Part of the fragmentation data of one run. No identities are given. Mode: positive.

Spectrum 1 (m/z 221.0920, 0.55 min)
#Peak m/z	intensity [%]
85.065	7
86.095	9
90.056	10
98.024	9
99.008	6
107.047	16
110.067	7
113.058	6
116.033	6
116.070	9
120.066	6
124.077	5
130.065	25
131.065	7
132.044	37
136.075	15
147.039	9
150.103	9
157.075	22
158.060	37
159.060	7
159.085	6
164.085	6
174.118	6
175.087	96
175.131	6
176.087	12
178.088	5
182.987	6
184.095	10
189.098	7
202.095	8
202.109	12
204.063	12
213.032	5
221.093	100

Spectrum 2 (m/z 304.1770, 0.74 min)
#Peak m/z	intensity [%]
86.097	4
91.057	3
98.060	18
110.072	7
119.075	3
120.081	11
127.040	4
128.098	3
130.064	5
132.085	3
136.064	2
143.074	2
144.079	2
145.102	2
147.093	3
157.079	3
165.140	2
170.095	6
172.113	5
173.082	3
174.127	2
200.081	3
200.109	10
201.108	4
215.081	2
215.975	4
217.134	27
218.132	4
220.100	2
245.128	32
246.131	7
257.161	2
270.100	2
287.148	5
302.150	2
304.179	100

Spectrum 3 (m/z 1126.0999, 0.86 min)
#Peak m/z	intensity [%]
144.079	3
146.060	16
159.090	5
188.071	80
189.073	10
205.097	100
206.101	13
922.008	39
923.014	6

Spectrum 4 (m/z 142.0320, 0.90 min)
#Peak m/z	intensity [%]
80.047	4
82.993	4
83.944	3
88.932	5
97.008	4
99.014	9
100.023	12
101.017	5
108.013	6
108.959	4
114.037	4
115.053	6
116.035	6
118.037	5
119.961	3
120.163	4
124.017	8
125.943	7
125.997	6
142.034	100

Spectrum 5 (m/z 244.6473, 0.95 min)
#Peak m/z	intensity [%]
84.081	4
86.061	4
120.080	13
121.065	5
141.065	16
147.114	7
155.011	4
169.097	6
197.092	100
198.098	7
217.133	5
226.149	3
227.140	6
243.131	12

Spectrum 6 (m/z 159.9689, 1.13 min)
#Peak m/z	intensity [%]
76.928	17
97.971	4
113.961	27
116.924	10
118.001	16
118.070	19
125.960	11
128.948	14
131.070	7
136.953	8
141.962	8
143.015	100
144.026	9
144.068	8
145.009	6
146.957	5
149.039	5
154.035	8
159.968	28

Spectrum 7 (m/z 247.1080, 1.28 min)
#Peak m/z	intensity [%]
102.035	5
110.071	6
112.039	6
118.050	6
120.078	17
128.061	13
129.068	12
129.100	9
130.062	13
132.055	6
137.080	7
140.082	6
144.083	7
146.061	13
155.062	5
156.081	100
157.077	7
160.075	7
170.059	9
173.109	6
174.098	23
184.076	13
186.092	11
188.073	22
189.079	7
201.105	10
202.091	7
204.958	5
205.097	29
206.103	5
212.078	5
220.997	6
229.098	12
230.080	40
245.029	5
247.110	62

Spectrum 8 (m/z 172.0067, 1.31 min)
#Peak m/z	intensity [%]
111.986	15
126.033	6
126.093	3
131.929	3
140.922	5
144.083	4
153.992	8
155.007	5
157.019	4
160.088	7
172.007	100

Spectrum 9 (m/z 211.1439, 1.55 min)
#Peak m/z	intensity [%]
84.965	6
98.062	4
111.088	4
116.080	7
120.080	6
127.085	5
138.130	13
138.165	5
143.997	6
146.062	7
153.061	5
154.075	5
169.099	5
181.944	4
182.999	4
211.146	100

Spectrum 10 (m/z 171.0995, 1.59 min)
#Peak m/z	intensity [%]
102.969	9
141.055	17
146.035	15
146.046	16
146.951	11
154.033	11
154.968	10
171.098	100

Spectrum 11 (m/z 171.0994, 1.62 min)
#Peak m/z	intensity [%]
83.048	4
84.959	13
90.947	4
117.006	5
118.960	4
128.024	6
129.052	4
131.930	4
148.016	8
148.970	3
149.976	4
171.100	100

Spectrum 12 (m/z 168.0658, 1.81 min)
#Peak m/z	intensity [%]
84.040	6
84.959	25
88.022	9
102.972	7
113.963	7
120.976	7
121.076	10
123.039	7
123.090	9
125.056	9
126.054	100
127.040	6
128.950	6
128.988	7
139.122	12
140.127	9
141.105	6
143.999	7
144.956	4
146.995	7
149.053	11
149.963	7
160.059	8
163.002	6

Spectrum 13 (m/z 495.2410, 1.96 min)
#Peak m/z	intensity [%]
86.097	5
97.077	3
110.076	4
115.089	4
120.081	11
127.089	4
130.077	3
131.114	3
152.069	3
155.079	5
156.961	3
175.111	4
205.101	7
212.132	3
230.114	32
259.116	100
260.121	16
263.133	10
290.119	3
312.127	3
336.163	3
401.200	3
438.234	4
458.250	6
470.216	3
479.686	4
493.266	3

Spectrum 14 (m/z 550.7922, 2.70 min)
#Peak m/z	intensity [%]
120.081	4
127.087	4
133.060	4
136.076	25
155.081	14
183.148	8
213.087	9
217.134	10
230.113	100
231.116	10
235.144	17
245.128	9
252.134	4
263.140	9
337.223	11
360.192	4
365.218	20
366.223	3
399.204	4

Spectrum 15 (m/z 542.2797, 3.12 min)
#Peak m/z	intensity [%]
87.101	16
102.094	16
107.048	15
121.083	13
132.106	14
136.075	100
155.077	24
162.946	13
167.087	23
183.151	30
184.074	14
188.105	21
211.145	20
213.091	30
215.135	32
217.134	30
230.211	21
246.920	13
276.127	13
284.152	23
312.170	14
337.226	39
360.163	14
360.920	14
365.195	15
408.699	12
433.940	14
434.239	17
437.188	16
437.719	16
451.494	17
454.954	18
498.490	62
507.496	72
539.271	34
540.257	13

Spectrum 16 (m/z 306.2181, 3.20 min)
#Peak m/z	intensity [%]
98.063	7
122.087	6
124.077	9
132.053	10
137.068	18
138.092	7
138.130	6
146.016	5
147.081	10
161.044	5
162.984	7
164.104	8
165.140	24
170.951	7
172.113	6
181.091	5
181.140	7
193.136	9
194.029	7
194.141	10
195.145	7
197.170	8
208.100	7
224.126	7
256.096	6
258.151	4
259.074	5
259.139	11
263.138	4
277.186	9
278.225	15
280.141	8
290.124	5
306.222	100

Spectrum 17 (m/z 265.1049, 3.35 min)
#Peak m/z	intensity [%]
113.070	6
113.965	4
116.070	3
120.082	3
123.082	4
148.072	3
160.118	4
191.001	3
193.074	3
198.977	2
204.122	5
207.008	3
207.065	2
213.076	2
219.007	2
220.128	3
222.110	4
222.188	4
223.130	3
263.202	3
265.106	100

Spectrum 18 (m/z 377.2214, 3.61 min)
#Peak m/z	intensity [%]
84.082	6
99.080	6
110.072	6
110.977	6
115.057	4
119.084	7
136.071	6
136.114	6
137.011	8
152.152	6
163.064	6
173.961	10
178.995	4
188.063	7
208.009	6
216.192	5
225.019	4
241.124	7
256.112	5
259.137	6
264.131	6
267.107	13
270.181	6
300.276	5
313.106	6
321.662	8
329.403	4
331.105	5
338.002	5
343.119	4
344.311	5
352.106	6
357.284	5
375.194	10
375.227	6
377.223	100

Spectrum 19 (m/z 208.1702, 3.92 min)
#Peak m/z	intensity [%]
86.095	6
91.053	6
98.978	8
110.038	6
110.057	12
117.057	7
131.057	3
139.000	8
140.136	9
143.987	7
154.075	13
162.007	8
163.055	5
167.013	3
180.173	11
181.177	4
182.995	5
184.081	8
184.987	7
189.014	8
199.053	6
208.171	100

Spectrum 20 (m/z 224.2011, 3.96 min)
#Peak m/z	intensity [%]
74.931	5
86.064	9
86.096	5
95.046	12
97.049	10
98.060	5
109.064	6
113.079	4
135.075	5
137.070	4
141.955	4
143.003	8
148.968	9
151.947	5
161.968	5
168.032	5
168.908	5
187.003	5
200.999	4
208.177	5
224.203	100

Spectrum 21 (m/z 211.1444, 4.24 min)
#Peak m/z	intensity [%]
80.949	3
82.069	6
86.098	22
87.101	4
99.988	3
111.128	4
112.025	6
114.086	5
139.085	5
144.002	5
153.069	8
154.058	4
156.161	5
167.132	5
167.150	4
183.142	3
192.174	5
207.130	7
211.146	100

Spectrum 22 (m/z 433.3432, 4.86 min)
#Peak m/z	intensity [%]
98.060	5
111.112	4
132.105	5
143.032	5
145.091	5
174.997	5
182.150	14
182.991	5
184.965	5
195.110	5
200.110	9
208.171	100
209.172	27
223.909	4
226.182	11
242.982	4
250.191	5
256.206	9
258.191	7
259.189	6
262.135	5
273.924	5
274.199	8
276.226	4
295.935	5
301.209	7
312.286	5
318.021	5
326.268	8
337.694	5
370.322	9
371.322	8
387.342	86
388.342	19
415.323	11
433.346	25

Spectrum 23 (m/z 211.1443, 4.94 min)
#Peak m/z	intensity [%]
86.098	25
98.060	7
114.091	8
129.928	3
138.116	8
138.130	6
154.076	6
166.121	8
180.142	10
181.068	4
183.139	5
185.102	6
197.120	7
211.147	100

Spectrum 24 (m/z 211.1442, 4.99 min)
#Peak m/z	intensity [%]
84.945	8
86.098	20
87.104	5
98.056	9
114.072	3
125.986	5
138.128	8
140.136	11
163.023	5
195.136	5
198.085	8
205.990	6
211.147	100

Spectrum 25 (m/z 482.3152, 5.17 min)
#Peak m/z	intensity [%]
132.972	3
164.131	5
184.905	3
196.951	3
242.084	3
280.970	4
283.261	100
284.264	13
286.911	4
295.021	4
343.112	4
413.029	3
477.011	5
482.318	33

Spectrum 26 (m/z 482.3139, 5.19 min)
#Peak m/z	intensity [%]
81.068	4
123.123	7
166.985	5
167.083	4
212.917	5
213.988	4
242.945	3
244.077	5
256.826	4
274.027	4
283.262	100
284.269	31
293.006	4
308.291	3
324.174	3
337.049	4
342.077	3
351.009	4
402.361	16
423.033	4
424.185	4
476.241	3
479.821	4
482.320	31

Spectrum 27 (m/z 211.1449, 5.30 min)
#Peak m/z	intensity [%]
86.094	19
97.991	6
109.027	5
110.069	7
114.093	6
127.071	8
138.128	6
139.133	7
140.143	5
142.092	7
152.952	6
154.070	12
155.154	7
163.127	7
176.106	7
183.157	7
185.075	7
185.170	7
211.147	100

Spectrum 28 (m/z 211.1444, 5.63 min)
#Peak m/z	intensity [%]
86.099	15
87.875	3
89.906	6
125.985	5
129.982	7
139.128	5
151.950	5
153.065	8
155.167	5
156.155	8
160.001	3
166.124	7
183.144	10
193.076	7
211.145	100

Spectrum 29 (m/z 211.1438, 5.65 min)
#Peak m/z	intensity [%]
84.959	5
86.095	17
98.060	21
127.083	9
138.126	4
149.109	4
154.073	4
156.159	5
182.001	5
183.186	6
185.151	5
194.110	7
211.148	100

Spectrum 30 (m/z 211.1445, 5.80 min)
#Peak m/z	intensity [%]
84.033	11
86.096	16
87.099	6
114.094	8
127.087	5
146.956	8
153.068	7
183.152	10
209.130	11
211.146	100

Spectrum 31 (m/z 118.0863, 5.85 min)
#Peak m/z	intensity [%]
76.932	12
91.966	8
94.943	7
103.948	5
107.022	10
118.088	100

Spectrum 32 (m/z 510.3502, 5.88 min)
#Peak m/z	intensity [%]
244.089	7
245.105	4
284.066	4
311.295	100
312.300	22
430.387	5
510.346	43

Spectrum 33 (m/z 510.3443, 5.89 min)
#Peak m/z	intensity [%]
87.059	5
244.081	7
311.248	3
311.293	100
312.297	38
337.864	3
430.393	8
431.373	5
510.345	59

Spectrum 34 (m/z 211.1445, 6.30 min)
#Peak m/z	intensity [%]
86.095	5
98.059	16
125.071	7
126.075	7
137.097	8
138.093	6
138.129	6
154.070	5
185.158	4
198.131	6
211.146	100

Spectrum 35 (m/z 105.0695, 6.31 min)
#Peak m/z	intensity [%]
103.056	5
105.068	100

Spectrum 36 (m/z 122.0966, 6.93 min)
#Peak m/z	intensity [%]
105.069	100
122.096	47

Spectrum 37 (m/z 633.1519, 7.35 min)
#Peak m/z	intensity [%]
75.050	3
149.044	3
160.109	4
162.910	2
167.078	3
179.997	1
205.019	2
224.062	3
225.034	4
225.072	2
227.015	6
228.044	2
242.858	4
268.982	2
282.284	3
284.008	3
284.804	4
285.017	2
286.019	3
302.826	2
303.059	4
355.070	3
356.074	2
371.105	2
371.149	3
373.103	3
375.080	1
391.291	2
397.005	2
417.717	2
429.085	2
431.088	3
432.088	2
630.471	4
633.151	100

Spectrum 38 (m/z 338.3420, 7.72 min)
#Peak m/z	intensity [%]
81.069	17
83.087	10
93.034	11
93.068	11
95.086	12
97.104	9
100.113	10
108.087	10
109.101	23
114.093	15
116.108	10
123.117	13
125.155	14
139.148	9
147.002	9
163.149	15
170.156	13
194.188	10
205.198	8
209.196	9
226.200	9
227.023	8
237.266	13
265.252	10
280.796	9
296.326	9
296.896	15
297.290	13
303.318	14
304.158	8
304.322	15
313.998	13
320.335	8
321.332	9
324.253	10
338.344	100

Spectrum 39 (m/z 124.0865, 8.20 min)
#Peak m/z	intensity [%]
83.060	10
101.949	7
106.073	22
108.044	9
124.088	100

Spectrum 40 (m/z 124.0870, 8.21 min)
#Peak m/z	intensity [%]
106.072	7
124.088	100

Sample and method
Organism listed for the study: Homo sapiens
Acquired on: maXis
Preparation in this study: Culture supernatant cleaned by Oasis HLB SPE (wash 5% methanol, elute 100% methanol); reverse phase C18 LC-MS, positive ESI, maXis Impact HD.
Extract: SPE, 100% methanol elution
Medium: reinforced clostridial medium
Strain: Prevotella histicola F0411
Method: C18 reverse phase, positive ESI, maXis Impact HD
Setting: anaerobic
Material: culture supernatant
Title: HMP cultures full set
